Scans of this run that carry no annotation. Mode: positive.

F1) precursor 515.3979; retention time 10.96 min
173.8690:208 182.0393:100 184.0722:190 210.1134:122 213.0162:152 229.2391:141 233.1967:102 251.0539:99 256.2631:855 257.2689:999 258.2721:111 283.2636:561 284.2649:517 285.2732:106 296.1730:135 300.0989:110 338.1888:104 350.8025:99 389.1193:102 408.7773:139 513.4999:809 513.5634:179

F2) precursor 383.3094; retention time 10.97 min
144.9528:37 149.0047:40 151.9790:46 154.9627:44 155.0075:63 161.0115:36 175.9951:36 178.9339:89 179.0011:35 180.9360:81 186.0107:65 188.0143:52 191.0064:62 201.0385:54 206.0246:38 208.0696:37 212.0526:54 214.0399:57 219.2131:37 245.0448:36 251.0892:48 383.3116:999

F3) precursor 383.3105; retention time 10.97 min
144.9966:38 145.0237:35 145.9615:41 153.0220:75 157.9877:42 159.0310:34 174.0092:62 176.9856:53 177.0308:72 178.9438:39 179.9501:42 183.1517:51 185.0200:43 187.0004:39 188.0369:36 193.0075:34 193.0300:36 223.8876:34 237.0190:37 294.3138:36 324.3309:65 383.3156:999

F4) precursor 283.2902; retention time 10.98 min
148.1203:370 149.0283:364 149.1341:808 163.1457:519 171.2002:300 191.0877:289 192.8731:999 194.8730:283 201.0923:283 202.8720:745 207.8832:450 208.8836:289 210.1308:318 210.9142:468 212.8886:294 217.8749:306 228.9259:294 240.2676:704 241.2664:289 242.2433:416 242.2680:399 264.2733:525

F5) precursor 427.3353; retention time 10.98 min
145.0179:76 149.1362:79 151.0449:54 154.9986:63 167.1057:148 171.0015:60 181.0505:55 182.0102:56 185.0419:74 187.0161:79 189.0219:214 203.1398:74 239.0564:65 301.1430:81 311.2918:192 315.1184:139 326.1720:83 340.2240:69 396.8138:55 419.2564:60 425.3311:81 427.3367:999

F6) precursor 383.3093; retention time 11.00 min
147.0000:24 151.0120:33 152.9922:19 169.0315:28 173.0254:21 174.0030:29 177.0041:27 178.9351:23 184.1664:20 187.0090:29 188.0358:25 190.0133:22 190.9982:40 199.0256:23 199.0508:23 200.9914:19 205.0153:25 265.0911:20 269.0898:29 283.0986:27 324.3107:20 383.3116:999

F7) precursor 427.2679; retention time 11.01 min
163.0234:115 167.1073:502 184.0005:163 186.0267:208 189.0165:999 199.0170:138 203.0266:159 203.1287:235 205.0218:144 213.0553:159 233.1981:117 282.1400:140 301.1381:437 302.1414:134 309.2780:216 311.2941:630 311.3246:177 315.1139:828 315.1492:185 316.1308:157 379.0577:130 425.3240:194

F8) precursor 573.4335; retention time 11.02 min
145.0487:30 162.0184:34 162.9069:36 165.0885:38 174.0089:39 179.0869:29 229.1892:34 253.1226:31 277.2153:76 278.1539:30 295.1345:38 318.1227:38 318.2248:44 347.2075:33 381.9707:29 445.1236:30 458.1191:30 472.2620:32 552.0393:30 571.3174:51 571.4116:32 573.4321:999

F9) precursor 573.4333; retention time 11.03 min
150.0147:27 155.0767:29 167.1138:33 169.9917:38 172.1162:36 177.1143:37 201.0412:29 226.9531:41 233.2150:26 250.1387:32 277.2106:89 311.7715:30 331.9487:26 358.2583:27 363.3531:31 371.2064:30 396.1810:34 412.9479:28 500.4617:28 540.4173:34 571.2902:39 573.4321:999

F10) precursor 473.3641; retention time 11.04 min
170.1949:50 172.1163:999 173.1201:116 174.1104:64 178.9241:55 194.0230:49 206.0423:58 401.2148:49 420.6768:51 471.1282:56 471.3620:302

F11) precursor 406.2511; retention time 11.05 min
165.0676:16 167.0872:15 178.0769:47 179.0835:24 180.0825:45 181.0882:55 182.0982:15 184.9902:11 194.1057:9 196.1121:211 197.1210:17 211.1325:12 390.2218:60 391.2225:21 406.2527:999

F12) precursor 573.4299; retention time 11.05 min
149.1003:44 157.0938:39 165.0890:50 172.1196:35 176.8976:46 177.0056:39 177.1118:36 184.0079:50 186.0290:40 245.9643:37 259.1681:42 273.1860:42 289.0926:40 295.9911:38 318.9178:41 341.1904:58 354.0622:50 479.7571:39 498.4469:40 498.7944:40 571.3262:52 573.4326:999

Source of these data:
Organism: Pseudomonas psychrophila
Study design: Pseudomonas psychrophila JB418 was grown on 10% cheese curd agar and extracted with acetonitrile for LC-MS/MS. Individual biological replicates, a pooled replicate, medium controls and solvent blanks were analysed.
Strain: JB418
Medium: 10% cheese curd agar
Method: Bruker compact qTOF, 90% methanol
Extract: acetonitrile
Dataset: 20200311 Pseudomonas psychrophila sp JB418 MS2
